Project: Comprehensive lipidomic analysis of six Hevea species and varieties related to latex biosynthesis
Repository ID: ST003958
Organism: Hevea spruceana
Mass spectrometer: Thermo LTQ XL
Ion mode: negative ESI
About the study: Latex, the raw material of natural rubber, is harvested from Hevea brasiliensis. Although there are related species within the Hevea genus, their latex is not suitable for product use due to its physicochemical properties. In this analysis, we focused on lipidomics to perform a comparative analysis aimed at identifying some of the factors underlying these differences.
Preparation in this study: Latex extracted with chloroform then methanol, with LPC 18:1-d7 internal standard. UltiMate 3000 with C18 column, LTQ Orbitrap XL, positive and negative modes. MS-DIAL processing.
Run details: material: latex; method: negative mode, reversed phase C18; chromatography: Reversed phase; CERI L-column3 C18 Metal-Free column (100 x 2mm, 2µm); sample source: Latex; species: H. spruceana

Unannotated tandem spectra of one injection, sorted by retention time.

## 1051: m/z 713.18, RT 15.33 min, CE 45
strong (>30%): 713.18 669.19
medium (5-30%): 350.52 131.91 465.44 198.39 511.54 110.65 252.15 133.07 534.51 303.71 559.49 303.49 107.43 205.31 108.78

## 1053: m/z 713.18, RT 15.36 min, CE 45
strong (>30%): 713.18 669.20 209.32
medium (5-30%): 709.92 109.01 429.67 469.30 251.75 691.32 136.98 360.87 169.13 456.44 101.10 146.39 668.39 705.67 107.58 178.80 225.56

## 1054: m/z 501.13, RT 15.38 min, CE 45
strong (>30%): 501.13 269.70 134.25 319.25
medium (5-30%): 109.99 259.62 472.29 213.90 497.77 213.70 366.01 101.95 458.01 114.13 105.86 361.86

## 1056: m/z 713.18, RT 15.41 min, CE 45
strong (>30%): 713.18
medium (5-30%): 669.19 379.93 517.32 229.04 100.36 586.11 500.15 132.79 468.32 365.45 271.04 515.74 137.15 534.94 125.02 705.92 147.97 496.55 490.31 217.04 101.97

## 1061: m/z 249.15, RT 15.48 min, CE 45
strong (>30%): 197.79 155.76 156.38 209.09 103.30 144.62 190.72 105.60 202.17 185.21 105.48

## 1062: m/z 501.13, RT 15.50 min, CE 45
strong (>30%): 501.13 123.90 432.11 160.17 193.00 162.21 119.09 258.94 337.02 106.27 106.95 130.34

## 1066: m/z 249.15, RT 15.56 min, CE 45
strong (>30%): 127.72 105.61 158.05 115.26 243.66 186.01 101.02

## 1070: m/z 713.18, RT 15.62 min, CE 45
strong (>30%): 713.18
medium (5-30%): 669.19 106.29 337.68 232.22 114.00 224.68 231.51 377.54 391.75 401.02 253.66 678.98 452.06 150.33

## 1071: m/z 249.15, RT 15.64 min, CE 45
strong (>30%): 249.15 148.42 126.37 118.18 206.80 106.39 108.92 240.48 124.39 194.19

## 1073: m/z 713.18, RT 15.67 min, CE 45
strong (>30%): 713.18 669.21
medium (5-30%): 305.34 149.87 204.75 184.66 700.20 498.23 140.04 178.48 196.84 237.88 177.10 157.66 149.54 202.77

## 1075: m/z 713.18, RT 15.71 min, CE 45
strong (>30%): 713.17 669.19 670.19 186.07
medium (5-30%): 189.87 127.59 106.76 158.69 274.35 151.30 138.05 104.78 276.24 696.85 152.10

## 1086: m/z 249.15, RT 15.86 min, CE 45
strong (>30%): 249.15 129.88 176.50 135.36 236.03 177.47 200.40 102.31 123.14

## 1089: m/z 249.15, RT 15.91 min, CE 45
strong (>30%): 106.62 171.20 189.65 149.31 232.94 110.05 127.42 147.96 155.93

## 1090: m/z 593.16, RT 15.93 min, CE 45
strong (>30%): 593.16 157.53 101.08 568.03 476.37 256.02 190.20 127.28 210.19 236.59 292.45 179.11 116.41 128.36 137.37 158.98 107.05

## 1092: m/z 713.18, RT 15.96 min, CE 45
strong (>30%): 713.18 669.19 443.49 367.02 210.06 668.49 468.79 181.03 694.96 111.91 102.91 175.36 145.29

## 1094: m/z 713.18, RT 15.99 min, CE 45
strong (>30%): 713.18 669.19
medium (5-30%): 264.25 430.79 674.81 680.78 103.86 160.32 133.20 100.10 170.36 130.74 174.72 126.44 198.06 257.96 174.54 168.08 268.68 138.97 123.84

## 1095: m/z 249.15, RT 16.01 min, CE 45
strong (>30%): 249.15 206.71 109.80 215.48 108.74 104.36 105.15 102.02 224.15 105.55
medium (5-30%): 162.53 122.04 119.89

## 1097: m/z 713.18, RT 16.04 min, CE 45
strong (>30%): 713.18 303.25
medium (5-30%): 182.25 144.70 383.62 139.63 521.94 144.75 140.08 106.62 529.87 272.13 106.61 149.34 112.98 103.42 104.79 112.25

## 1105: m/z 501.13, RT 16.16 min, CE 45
strong (>30%): 501.14 280.72 172.30 208.48 323.76 205.47 431.34 154.44 134.39 208.43 161.95 464.61 292.82 149.38 229.76
medium (5-30%): 110.23

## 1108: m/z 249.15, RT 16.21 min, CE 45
strong (>30%): 249.15 100.56 165.23 180.77 232.85

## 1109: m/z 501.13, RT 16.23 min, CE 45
strong (>30%): 501.14 154.21 307.03 213.90 213.63 162.80 404.06 145.01
medium (5-30%): 214.66 153.10

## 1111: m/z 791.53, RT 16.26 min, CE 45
strong (>30%): 791.53 789.22
medium (5-30%): 111.59 657.97 722.10 164.17 144.55 359.90 286.95 151.35 178.91 224.19 228.26 776.81 562.17 752.29 105.85 108.05 179.79

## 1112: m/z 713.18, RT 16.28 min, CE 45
strong (>30%): 713.18 669.20 244.79 259.47 178.31 387.92 101.17 590.05 105.99 161.47 114.32 115.23 550.66 658.95 144.76 177.63 148.77 101.40 158.25

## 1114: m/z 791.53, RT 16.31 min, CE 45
strong (>30%): 791.53 789.21 279.23 163.30 715.57
medium (5-30%): 187.77 186.15 115.86 138.38 285.06 188.10 135.68 120.46 250.02 411.25 232.37 188.78 221.62 590.97

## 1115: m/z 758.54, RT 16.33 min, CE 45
strong (>30%): 143.60 373.13 273.78 300.16 438.72 108.94 204.40 103.69 151.35 448.91 143.86 101.24 112.98 118.50 157.52

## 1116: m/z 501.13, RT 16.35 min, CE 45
strong (>30%): 501.13 154.85 184.23 122.85 374.23 163.31 134.73 381.63 153.19
medium (5-30%): 434.45 143.11 278.59 395.17 489.67

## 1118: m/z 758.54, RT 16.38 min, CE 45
strong (>30%): 671.76 133.58 475.30 666.30 137.50 198.49 644.77 142.20 127.56 267.59 112.37 544.73 705.90 671.56

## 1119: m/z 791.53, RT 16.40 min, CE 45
strong (>30%): 791.53 789.22 107.17 279.23 105.91
medium (5-30%): 471.62 120.44 113.28 340.53 259.00 263.39 121.66 331.90 153.98 145.89 111.38 353.34 139.72 189.56 219.97 712.69 113.47 150.24 106.24

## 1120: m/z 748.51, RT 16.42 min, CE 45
strong (>30%): 748.50 108.39 156.15 129.20 379.58 481.30 335.17 114.47 226.84 229.56 243.98 144.07 145.95 279.72 339.09

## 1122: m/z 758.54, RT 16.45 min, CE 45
strong (>30%): 199.81 679.80 727.86 419.31 211.01 593.86 534.80 141.58 134.69 136.03 656.10 102.72 196.73 101.88 184.93 380.09 438.34 162.72 428.26

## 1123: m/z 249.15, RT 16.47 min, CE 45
strong (>30%): 165.75 204.11 108.42 231.09 151.66 102.79 207.46 133.32 144.06 201.55 108.87

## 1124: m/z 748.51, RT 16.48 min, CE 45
strong (>30%): 234.45 348.34 465.37 119.89 271.87 222.71 416.18 185.29 322.08 153.26 653.82 264.83

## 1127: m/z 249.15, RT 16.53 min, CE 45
strong (>30%): 249.15 189.59 178.17 114.26 113.28 207.25 217.69 135.05 106.84 158.35 131.66 205.91

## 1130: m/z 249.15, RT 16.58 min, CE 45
strong (>30%): 123.32 147.49 212.12 179.39 224.73 243.12

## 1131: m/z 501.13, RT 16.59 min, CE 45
strong (>30%): 501.13
medium (5-30%): 265.14 256.41 182.30 441.74 143.93 169.56 107.55 115.93 241.99

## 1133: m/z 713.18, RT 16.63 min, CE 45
strong (>30%): 713.18 669.19 213.29 674.78 110.55 654.03
medium (5-30%): 117.76 692.72 133.33 189.68 175.39 175.00 140.11 213.17 181.73

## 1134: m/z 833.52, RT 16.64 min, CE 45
strong (>30%): 833.52 446.56 741.52 102.90 102.41 317.92
medium (5-30%): 117.70 235.55 646.04 149.57 628.64 499.94 107.42 111.43 108.34 195.01 208.95 209.63 209.64

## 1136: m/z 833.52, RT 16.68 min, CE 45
strong (>30%): 833.52
medium (5-30%): 266.52 164.08 130.44 427.86 510.89 131.24 670.85 375.07 670.67 140.76 562.03 147.17 472.63 104.65 160.56 418.14 113.52 292.92 462.84 244.27

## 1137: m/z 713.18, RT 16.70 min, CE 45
strong (>30%): 713.18
medium (5-30%): 361.34 218.36 151.39 217.61 226.82 271.89 481.63 102.82 481.65

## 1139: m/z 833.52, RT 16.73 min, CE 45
strong (>30%): 833.52 608.71 299.18 140.25 120.79 144.83 464.15 153.06 167.02 351.55 105.54 320.11 315.92 177.12 146.45 117.85
